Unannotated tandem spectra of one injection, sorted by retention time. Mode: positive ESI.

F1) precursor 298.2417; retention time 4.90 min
- 147.0664  8
- 159.0719  56
- 160.0756  18
- 168.0826  23
- 172.0793  47
- 173.0798  11
- 174.0851  7
- 175.0704  9
- 184.0781  93
- 185.0845  100
- 186.0935  35
- 198.0890  9
- 199.1032  7
- 200.1036  6
- 210.0957  13
- 211.0979  7
- 212.1179  8
- 256.1654  7
- 257.2071  7
- 268.1783  7
- 272.9067  8
- 296.2075  22

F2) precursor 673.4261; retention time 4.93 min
- 129.0488  4
- 168.0461  4
- 169.0483  7
- 187.0597  7
- 211.1339  35
- 212.1350  7
- 315.1077  84
- 316.1107  21
- 317.1244  7
- 333.1190  17
- 357.1960  15
- 373.1504  4
- 381.2617  100
- 382.2707  23
- 383.2773  4
- 391.1151  5
- 429.3009  4
- 491.9489  4
- 503.2427  39
- 504.2502  9
- 527.3180  37
- 528.3187  17

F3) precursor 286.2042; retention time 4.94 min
- 93.0658  3
- 118.0694  3
- 130.0685  2
- 146.0618  14
- 147.0664  11
- 158.0554  3
- 160.0716  2
- 162.0612  3
- 172.0725  2
- 174.0564  5
- 175.0657  51
- 176.0714  9
- 186.0587  100
- 187.0608  13
- 188.0730  18
- 200.0733  6
- 201.0811  10
- 202.0874  9
- 214.0930  5
- 216.1005  4
- 273.1490  3
- 284.2012  3

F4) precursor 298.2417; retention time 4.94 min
- 131.0697  9
- 145.0531  4
- 146.0666  4
- 158.0610  8
- 159.0699  90
- 160.0730  11
- 168.0864  12
- 169.0887  6
- 171.0706  5
- 172.0789  43
- 173.0816  8
- 183.0674  4
- 184.0774  100
- 185.0862  69
- 186.0949  26
- 198.0949  7
- 199.1028  8
- 200.1084  4
- 211.1020  3
- 287.3293  4
- 290.1780  4
- 296.2069  15

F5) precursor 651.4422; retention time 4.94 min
- 83.0792  4
- 85.0320  5
- 111.1240  5
- 129.0561  18
- 135.1212  52
- 147.0664  4
- 153.0612  9
- 153.1322  93
- 154.1376  7
- 163.1362  4
- 171.1408  100
- 172.0808  5
- 172.1422  16
- 183.0709  9
- 189.1518  15
- 201.0787  6
- 231.0818  7
- 239.0989  8
- 257.1049  15
- 275.1149  9
- 293.1263  14
- 329.2183  4

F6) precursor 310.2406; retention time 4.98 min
- 159.0707  100
- 172.0856  76
- 173.0941  35
- 174.1019  44
- 184.0786  53
- 187.0757  20
- 197.0944  27
- 200.0760  16
- 204.8381  24
- 208.2091  20
- 210.0989  28
- 212.0993  41
- 226.0985  23
- 227.0926  31
- 242.1667  31
- 296.2028  20

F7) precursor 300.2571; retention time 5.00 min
- 159.0708  38
- 160.0736  12
- 168.0866  3
- 172.0794  33
- 173.0896  3
- 174.0852  3
- 184.0802  41
- 185.0875  30
- 186.0903  9
- 187.0953  2
- 198.0929  5
- 298.2216  100

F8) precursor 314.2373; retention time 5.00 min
- 132.0548  4
- 133.0551  4
- 146.0664  9
- 147.0667  5
- 159.0708  23
- 160.0763  9
- 172.0816  18
- 174.0560  8
- 175.0671  28
- 176.0659  8
- 185.0804  4
- 186.0952  6
- 188.0761  19
- 189.0828  6
- 198.0895  8
- 200.0717  4
- 202.0868  5
- 212.1049  5
- 228.1487  7
- 258.2208  4
- 272.2024  8
- 312.2334  100

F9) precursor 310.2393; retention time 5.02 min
- 78.0446  8
- 129.0709  8
- 159.0708  100
- 160.0749  22
- 169.0925  8
- 172.0804  72
- 173.0904  14
- 174.0855  10
- 183.0714  9
- 184.0772  31
- 185.0951  14
- 186.0906  9
- 188.0815  9
- 198.0986  11
- 199.1046  10
- 210.0882  27
- 211.1077  10
- 212.1156  14
- 214.1285  11
- 226.0999  8
- 238.1215  10
- 268.1685  11

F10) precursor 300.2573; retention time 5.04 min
- 158.0601  3
- 159.0693  47
- 160.0761  6
- 168.0823  10
- 172.0807  38
- 173.0818  11
- 175.0627  3
- 184.0785  58
- 185.0860  45
- 186.0927  19
- 198.0923  3
- 199.0985  4
- 212.1164  3
- 228.1355  2
- 298.2198  100

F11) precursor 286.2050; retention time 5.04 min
- 146.0634  21
- 147.0615  8
- 148.0728  6
- 160.0730  8
- 162.0549  6
- 174.0537  17
- 175.0661  51
- 176.0653  7
- 177.0663  8
- 186.0588  100
- 187.0625  20
- 188.0675  15
- 189.0727  10
- 199.0588  9
- 201.0799  7
- 202.0868  16
- 203.1172  11
- 214.0903  8
- 228.1067  5
- 262.7463  10
- 284.2148  7

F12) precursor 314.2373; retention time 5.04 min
- 133.0619  15
- 146.0630  32
- 147.0649  16
- 148.0728  14
- 159.0710  68
- 160.0757  19
- 171.0703  18
- 172.0824  26
- 174.0512  16
- 175.0661  57
- 185.1290  13
- 186.0794  15
- 188.0768  40
- 189.0794  31
- 196.0753  15
- 199.0948  21
- 202.0859  22
- 203.0991  14
- 241.1201  19
- 260.1079  18
- 311.2284  15
- 312.2358  100

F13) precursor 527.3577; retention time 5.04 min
- 127.0866  18
- 211.1344  62
- 212.1313  19
- 213.1494  10
- 235.9517  11
- 329.1715  13
- 342.3224  15
- 357.1913  95
- 358.1952  23
- 381.2612  100
- 382.2666  36
- 383.2830  22
- 437.1812  14

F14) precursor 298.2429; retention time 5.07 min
- 159.0709  42
- 160.0748  15
- 168.0836  19
- 172.0795  45
- 173.0827  7
- 184.0787  100
- 185.0859  76
- 186.0932  25
- 187.0938  4
- 188.0978  2
- 198.0945  15
- 199.1006  5
- 212.1170  3
- 214.1207  3

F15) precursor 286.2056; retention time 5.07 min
- 133.0542  4
- 142.0766  6
- 146.0642  30
- 147.0689  5
- 154.0971  5
- 160.0403  7
- 172.0768  10
- 174.0621  11
- 175.0650  39
- 185.0851  6
- 186.0576  100
- 187.0589  5
- 187.9706  4
- 188.0672  3
- 189.0782  7
- 200.0702  9
- 201.0778  7
- 203.0894  5
- 213.0836  5
- 214.0990  8
- 216.1090  5

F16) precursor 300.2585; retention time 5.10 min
- 109.0042  3
- 130.0693  3
- 145.0558  3
- 158.0715  3
- 159.0709  88
- 160.0761  10
- 168.0854  4
- 172.0787  64
- 173.0863  27
- 174.0892  3
- 184.0796  42
- 185.0834  19
- 186.0948  19
- 198.0952  6
- 198.9782  2
- 199.1038  4
- 212.1087  4
- 214.1227  5
- 228.1445  2
- 298.2197  100

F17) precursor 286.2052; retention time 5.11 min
- 144.0901  9
- 146.0632  9
- 147.0711  16
- 168.0824  6
- 175.0664  46
- 176.0722  8
- 183.0710  12
- 186.0574  100
- 188.0734  16
- 189.0778  11
- 200.0723  6
- 201.0763  7
- 202.0833  6
- 223.1665  6

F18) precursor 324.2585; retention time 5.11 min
- 116.0557  13
- 146.0324  24
- 159.0742  67
- 160.0775  10
- 168.0824  9
- 172.0826  100
- 173.0750  13
- 183.0776  18
- 184.0802  45
- 185.0860  32
- 186.0871  31
- 187.0946  14
- 188.0374  11
- 190.0456  10
- 198.0943  47
- 199.0997  28
- 210.0898  15
- 211.1073  11
- 225.1188  14
- 226.1282  12
- 268.2202  9
- 281.2891  13

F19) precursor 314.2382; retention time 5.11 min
- 72.0817  42
- 114.9733  36
- 135.0844  38
- 159.0710  95
- 161.8524  24
- 174.0649  23
- 175.0678  72
- 187.0654  35
- 188.0724  100
- 202.1105  35
- 207.0794  30
- 214.0907  36
- 217.1326  24
- 227.0973  35
- 229.1480  30
- 244.1389  31
- 245.1160  27
- 258.1485  28
- 272.1913  27
- 298.2138  31
- 305.1556  37
- 312.2063  99

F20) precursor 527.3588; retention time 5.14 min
- 169.0513  17
- 185.0172  6
- 211.1349  100
- 212.1343  15
- 213.1132  6
- 229.1391  8
- 244.1696  6
- 263.0577  6
- 311.1991  5
- 329.1616  4
- 330.1801  5
- 357.1941  52
- 358.1995  19
- 359.2035  10
- 381.2685  83
- 382.2666  14
- 383.2599  13
- 509.3071  4
- 525.2920  4

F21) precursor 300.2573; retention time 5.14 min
- 146.0637  5
- 159.0715  54
- 160.0778  8
- 168.0830  6
- 172.0779  39
- 173.0884  12
- 174.0689  5
- 184.0804  51
- 185.0861  26
- 186.0939  23
- 187.0952  8
- 188.0817  7
- 198.0947  7
- 203.2091  5
- 213.1132  8
- 214.1287  6
- 222.0260  8
- 229.1487  8
- 232.8787  7
- 296.7393  6
- 298.2206  100

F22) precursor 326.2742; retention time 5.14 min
- 130.0782  6
- 146.0329  9
- 159.0728  27
- 160.0723  13
- 168.0824  18
- 172.0782  36
- 173.0827  11
- 175.0711  5
- 184.0848  24
- 185.0904  16
- 186.0967  14
- 187.0998  6
- 196.0852  6
- 198.0937  38
- 199.1023  11
- 200.1044  4
- 201.1155  5
- 240.1326  7
- 242.1518  7
- 255.1573  6
- 298.9197  5
- 324.2362  100

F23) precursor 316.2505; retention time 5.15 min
- 158.1041  23
- 159.0687  91
- 160.0767  30
- 161.0835  24
- 162.0499  37
- 172.0776  45
- 173.2205  23
- 175.0655  56
- 176.0795  28
- 186.0995  22
- 188.0674  23
- 203.0547  30
- 214.1194  29
- 216.1201  27
- 230.1533  22
- 244.1995  28
- 245.1467  21
- 249.0645  19
- 262.0868  27
- 296.2207  27
- 298.2258  23
- 314.2180  100

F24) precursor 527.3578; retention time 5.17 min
- 95.0854  12
- 143.0976  8
- 169.0570  7
- 187.0603  5
- 197.1219  8
- 202.1111  7
- 203.1273  7
- 211.1369  78
- 212.1424  18
- 237.1096  7
- 274.1939  7
- 302.2239  8
- 335.2610  5
- 357.1938  88
- 358.2135  9
- 375.2162  6
- 381.2613  100
- 382.2764  19
- 383.2599  5

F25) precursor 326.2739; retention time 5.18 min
- 145.0639  8
- 146.0329  9
- 153.0004  13
- 154.8271  8
- 158.0640  11
- 159.0725  42
- 160.0739  13
- 172.0790  83
- 173.0886  9
- 173.9091  10
- 182.1154  10
- 183.0701  16
- 184.0767  38
- 185.0936  32
- 186.0939  11
- 187.0952  25
- 198.0934  43
- 199.0957  14
- 212.1087  11
- 213.1132  8
- 224.1180  8
- 324.2355  100

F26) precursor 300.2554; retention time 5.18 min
- 84.9597  18
- 130.0723  17
- 158.0640  13
- 159.0709  63
- 160.0818  14
- 172.0716  27
- 184.0792  17
- 185.0928  54
- 186.0632  15
- 189.0533  18
- 202.0930  14
- 203.1001  15
- 283.0353  14
- 298.2179  100

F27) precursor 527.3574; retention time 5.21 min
- 169.0593  15
- 187.0688  5
- 189.0092  6
- 202.1018  8
- 211.1323  70
- 311.1986  8
- 357.1887  56
- 358.1955  7
- 381.2686  100
- 382.2651  27
- 383.2551  8
- 484.5554  9

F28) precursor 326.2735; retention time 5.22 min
- 70.9982  12
- 145.0407  12
- 159.0709  44
- 160.0766  13
- 161.0751  18
- 172.0823  54
- 173.0822  54
- 180.0822  11
- 183.0715  8
- 184.0852  11
- 185.0759  13
- 186.0952  31
- 190.0359  13
- 196.0849  12
- 198.0960  56
- 211.1076  15
- 225.1232  8
- 226.0902  11
- 256.1659  11
- 291.1458  11
- 323.9973  9
- 324.2363  100

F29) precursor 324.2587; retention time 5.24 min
- 109.1040  5
- 118.0694  5
- 145.0481  5
- 159.0688  48
- 160.0812  30
- 170.0975  6
- 171.0704  6
- 172.0780  100
- 173.0830  13
- 182.0948  8
- 183.0781  16
- 184.0807  68
- 185.0825  44
- 186.0988  23
- 198.0942  59
- 199.1040  13
- 200.1097  8
- 210.0921  13
- 212.1087  5
- 213.1217  6
- 254.1595  6
- 268.1783  7

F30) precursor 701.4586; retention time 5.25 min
- 173.0186  21
- 211.1312  52
- 226.9552  52
- 253.1444  20
- 276.1809  20
- 315.1136  100
- 316.0974  19
- 343.2434  23
- 354.3621  18
- 369.1891  22
- 379.1640  21
- 407.2795  36
- 408.2878  33
- 409.2906  86
- 410.1479  19
- 410.3008  45
- 427.8889  34
- 503.2404  48
- 505.2567  18
- 555.3565  36
- 571.2866  21
- 699.4096  36

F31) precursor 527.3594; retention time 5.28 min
- 169.0497  8
- 185.0167  4
- 187.0627  7
- 191.0211  2
- 203.0269  2
- 211.1357  60
- 212.1318  4
- 221.0387  4
- 230.1623  2
- 245.1161  3
- 252.1617  2
- 264.1229  2
- 357.1919  86
- 358.1958  10
- 363.2488  4
- 381.2628  100
- 382.2684  18
- 383.2683  6
- 415.2393  2
- 424.2840  3

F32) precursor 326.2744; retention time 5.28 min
- 139.9579  15
- 145.0559  11
- 146.0248  16
- 156.0824  12
- 159.0735  56
- 160.0733  12
- 172.0828  50
- 173.0875  19
- 184.0788  15
- 185.0687  13
- 186.0847  12
- 188.0725  9
- 196.0757  10
- 197.0856  11
- 198.0926  20
- 199.0940  22
- 200.1128  13
- 214.1351  15
- 226.1283  8
- 324.2389  100

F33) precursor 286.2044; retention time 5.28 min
- 118.0695  27
- 128.0444  22
- 145.0328  26
- 147.0705  52
- 162.0634  21
- 169.0342  16
- 173.0734  27
- 174.0600  40
- 175.0656  100
- 176.0716  14
- 186.0587  82
- 187.0648  30
- 188.0782  33
- 201.0698  19
- 202.0924  17
- 211.1166  26
- 223.1380  29
- 240.1813  20
- 245.1759  16

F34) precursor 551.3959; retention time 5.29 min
- 104.9957  20
- 145.0712  7
- 149.0287  12
- 170.1049  9
- 179.0655  7
- 183.1573  5
- 184.1074  6
- 186.0934  5
- 200.0948  6
- 211.1444  4
- 215.1058  12
- 233.1200  11
- 234.1150  6
- 266.2820  5
- 300.1876  8
- 361.1497  6
- 379.1756  100
- 380.1743  26
- 381.1901  5
- 493.9164  9
- 549.3046  6

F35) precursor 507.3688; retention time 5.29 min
- 69.0726  3
- 81.0746  2
- 83.0899  5
- 84.0922  3
- 93.0759  5
- 95.0888  9
- 97.0657  6
- 107.0829  4
- 115.0787  3
- 129.1286  5
- 135.1187  30
- 136.1259  9
- 153.1307  100
- 154.1335  15
- 163.1526  2
- 171.1414  60
- 172.1458  10
- 186.1021  3
- 189.1535  3
- 299.0842  2
- 341.2625  2
- 368.3937  3

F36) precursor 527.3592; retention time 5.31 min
- 158.9944  3
- 169.0490  6
- 183.1054  4
- 187.0669  7
- 188.0724  3
- 210.0897  4
- 211.1354  71
- 216.1100  3
- 219.0152  3
- 239.1647  4
- 245.0960  3
- 270.1863  3
- 273.1807  3
- 329.1550  5
- 357.1914  57
- 358.1949  12
- 359.1996  5
- 381.2645  100
- 382.2632  14
- 383.2972  3
- 411.1780  3
- 415.2596  3

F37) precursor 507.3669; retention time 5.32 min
- 70.0720  13
- 83.0898  10
- 93.0717  23
- 95.0851  11
- 97.0782  10
- 107.0894  17
- 112.0532  11
- 135.1216  61
- 142.0620  17
- 153.1297  74
- 154.1335  22
- 171.1399  100
- 172.1430  8
- 189.1579  16
- 362.7871  7
- 381.2148  9
- 421.2136  14
- 422.2249  12
- 423.1423  11
- 461.2821  10
- 463.1733  9
- 465.9623  9

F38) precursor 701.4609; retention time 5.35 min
- 169.0498  9
- 211.1313  30
- 239.1602  17
- 252.0490  10
- 293.1703  11
- 315.1103  100
- 316.1185  12
- 357.1949  11
- 362.9243  13
- 385.2450  7
- 409.2958  30
- 410.3011  26
- 451.2859  12
- 503.2258  22
- 504.2538  16
- 505.2686  12
- 531.2855  8
- 534.1985  13
- 555.3499  21
- 691.0110  9

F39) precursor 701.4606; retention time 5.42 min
- 127.0438  4
- 151.0430  4
- 211.1359  38
- 251.0495  5
- 310.1085  8
- 315.1078  100
- 316.1158  12
- 333.1131  25
- 357.1841  9
- 358.1884  12
- 389.1967  4
- 409.2956  68
- 410.2968  28
- 411.3102  5
- 503.2446  44
- 504.2596  8
- 506.2606  5
- 509.1331  8
- 531.2829  5
- 536.1776  5
- 555.3515  36
- 556.3508  12

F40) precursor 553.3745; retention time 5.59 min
- 127.0438  5
- 169.0558  9
- 211.1319  84
- 212.1396  7
- 225.1421  7
- 229.1519  7
- 247.1462  5
- 253.1446  7
- 357.0125  6
- 357.1914  100
- 358.1945  24
- 370.2804  6
- 392.3848  7
- 407.2782  73
- 408.2851  10
- 409.2884  7
- 462.3921  5
- 492.3312  6
- 493.7182  11

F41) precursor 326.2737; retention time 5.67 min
- 159.0757  44
- 168.0828  19
- 172.0813  19
- 184.0775  100
- 185.0845  22
- 186.0416  18
- 198.0895  35
- 242.1417  27
- 245.1166  26
- 252.2837  23
- 255.1266  35
- 260.1707  17

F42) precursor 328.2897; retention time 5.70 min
- 107.9688  26
- 121.1087  16
- 159.0693  100
- 172.0777  49
- 185.0864  42
- 203.0635  25
- 213.0850  20
- 219.0062  16
- 255.1264  25
- 326.2485  52
- 326.3833  25

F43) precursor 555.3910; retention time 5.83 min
- 169.0529  22
- 187.0594  13
- 211.1325  76
- 212.1379  5
- 229.1380  5
- 239.1611  25
- 240.1709  15
- 245.0956  5
- 246.1346  4
- 287.1885  6
- 303.8537  9
- 305.1328  6
- 357.1898  92
- 357.6812  4
- 358.1972  5
- 385.2239  15
- 386.2272  8
- 409.2954  100
- 410.3021  25
- 424.6640  4
- 440.7337  4
- 534.3183  4

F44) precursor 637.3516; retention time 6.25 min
- 133.0992  4
- 146.1252  5
- 147.1182  13
- 169.0759  4
- 226.9571  9
- 227.0497  9
- 229.0616  5
- 239.0500  12
- 274.9435  6
- 295.1126  4
- 337.0270  58
- 338.0363  6
- 393.0902  41
- 394.0965  16
- 413.0619  5
- 469.1250  9
- 525.1798  46
- 526.1866  14
- 581.2455  100
- 582.2442  23
- 583.2491  6
- 606.4114  4

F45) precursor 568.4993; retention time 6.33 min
- 97.1032  7
- 150.0340  8
- 226.9482  6
- 286.1801  4
- 311.3023  35
- 313.2253  7
- 327.3126  8
- 354.3380  7
- 359.8064  7
- 366.9022  9
- 368.3552  100
- 369.3540  14
- 394.3786  9
- 566.4214  7

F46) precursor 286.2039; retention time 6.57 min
- 107.0896  31
- 147.0712  40
- 156.0825  29
- 159.0750  23
- 160.0412  24
- 175.0659  83
- 175.1466  21
- 177.0329  19
- 184.0816  21
- 186.0618  100
- 188.0894  26
- 189.0880  58
- 198.0983  48
- 199.0594  38
- 202.0926  24
- 284.2908  72

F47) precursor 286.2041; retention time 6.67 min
- 105.0349  37
- 146.0633  46
- 157.1113  44
- 159.0668  33
- 174.0515  47
- 175.0686  61
- 176.0587  41
- 184.0742  56
- 186.0611  100
- 188.0724  69
- 190.0972  39
- 198.0891  48
- 200.0677  65
- 202.1105  31
- 242.1610  29
- 284.3443  23

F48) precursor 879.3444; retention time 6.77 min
- 116.0563  9
- 172.1198  21
- 286.0425  4
- 471.1122  100
- 472.1129  20
- 473.1087  46
- 474.1109  5
- 475.1044  2

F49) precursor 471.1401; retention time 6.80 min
- 109.1114  4
- 116.0584  19
- 128.1605  4
- 129.9999  4
- 138.9200  4
- 172.1193  100
- 173.1287  10
- 180.9994  4
- 191.1896  4
- 204.0920  5
- 208.0816  4
- 217.1620  4
- 226.2253  4
- 252.0471  5
- 258.1602  4
- 268.0129  7
- 286.0467  7
- 287.0394  7
- 288.0407  4
- 368.3590  4
- 397.1996  3
- 401.3135  3

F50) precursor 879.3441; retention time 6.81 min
- 116.0585  5
- 128.1470  2
- 172.1201  23
- 173.1215  3
- 286.0437  4
- 471.1126  100
- 472.1131  17
- 473.1089  33
- 474.1118  7
- 475.1053  2

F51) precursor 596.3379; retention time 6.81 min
- 155.1052  100
- 235.1904  52
- 277.1474  72
- 296.2046  65
- 341.2879  54
- 360.0385  80
- 396.3922  70
- 497.2819  72
- 499.2742  65
- 512.3049  41
- 553.4536  43
- 579.3781  46

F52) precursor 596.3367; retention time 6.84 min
- 123.0815  100
- 184.1348  93
- 270.9329  64
- 276.9358  83
- 385.1734  57
- 436.0533  52
- 436.2929  62
- 441.2183  67
- 442.2300  55
- 471.1125  50
- 497.2884  83
- 499.2943  79
- 545.3569  67
- 552.3606  52

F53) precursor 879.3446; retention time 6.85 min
- 116.0566  24
- 118.0634  6
- 172.1225  42
- 216.9277  6
- 242.9337  6
- 243.9517  6
- 286.0376  5
- 301.2400  7
- 321.2204  7
- 432.9176  7
- 447.8993  6
- 471.1106  100
- 472.1100  20
- 473.1042  63
- 474.1060  12
- 475.1125  5
- 537.9246  6
- 617.5319  6

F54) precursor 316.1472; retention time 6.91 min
- 107.0492  14
- 117.0734  10
- 126.0109  10
- 135.1354  11
- 147.0841  7
- 148.1109  15
- 154.0162  33
- 156.0114  15
- 161.1062  8
- 175.0603  25
- 181.0829  8
- 197.0921  20
- 215.0230  8
- 217.0333  9
- 222.1378  8
- 238.1293  7
- 260.0602  100
- 261.0624  37
- 262.0595  18
- 300.0919  7
- 300.2330  31
- 314.2167  45

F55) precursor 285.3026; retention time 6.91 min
- 130.0783  13
- 146.0623  20
- 159.0845  7
- 175.0654  67
- 183.0698  16
- 184.0755  11
- 186.0573  100
- 187.0585  15
- 196.0833  11
- 200.0754  8
- 201.0815  12
- 202.0911  11
- 213.0832  13
- 214.1266  8

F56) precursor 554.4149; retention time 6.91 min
- 191.1784  58
- 203.0981  67
- 239.1139  62
- 244.1274  67
- 288.1926  58
- 298.2230  51
- 313.1890  40
- 315.1781  56
- 327.6683  71
- 330.2464  42
- 364.2797  42
- 367.2298  42
- 441.2938  49
- 483.3595  80
- 541.7823  100
- 549.4055  62
- 551.3539  67
- 551.6409  44
- 552.3331  100
- 552.6374  98

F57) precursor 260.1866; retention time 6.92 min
- 119.0820  14
- 146.0694  14
- 147.0643  19
- 159.0745  13
- 174.0588  23
- 175.0658  100
- 177.0739  21
- 188.0724  20
- 258.1525  9

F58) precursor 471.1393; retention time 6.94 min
- 81.0801  9
- 116.0621  21
- 117.0601  17
- 118.0553  12
- 172.1185  100
- 173.1269  9
- 234.0363  7
- 238.0712  7
- 266.1772  7
- 275.2066  6
- 284.0211  8
- 288.0385  13
- 298.9951  6
- 311.3167  8
- 328.3160  8
- 393.2552  8
- 395.1663  12
- 427.3320  5
- 428.3100  9
- 429.3029  6
- 469.2417  9
- 469.3660  6

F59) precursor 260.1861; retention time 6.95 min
- 91.1122  28
- 106.0692  39
- 130.0715  37
- 146.0706  23
- 159.0693  65
- 173.0769  31
- 175.0668  100
- 176.0667  56
- 177.0746  25
- 184.0896  20
- 189.0785  25
- 230.0940  23
- 258.1563  32

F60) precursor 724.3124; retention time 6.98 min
- 153.8844  2
- 319.1390  3
- 333.0414  7
- 359.0450  3
- 360.0490  4
- 361.0490  2
- 383.0756  3
- 399.0892  5
- 415.1104  6
- 417.1162  4
- 433.1211  4
- 627.1828  5
- 628.1614  2
- 667.2071  13
- 668.2046  2
- 669.1882  4
- 683.2361  100
- 684.2370  33
- 685.2352  41
- 686.2361  12
- 721.3593  7
- 722.3652  7

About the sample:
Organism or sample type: Pseudomonas aeruginosa
Mass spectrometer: microTOF LC
Strain: PA14
Extract: ethyl acetate/methanol
Genotype: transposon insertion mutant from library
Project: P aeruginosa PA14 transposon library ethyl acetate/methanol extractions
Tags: proteomics
Accession: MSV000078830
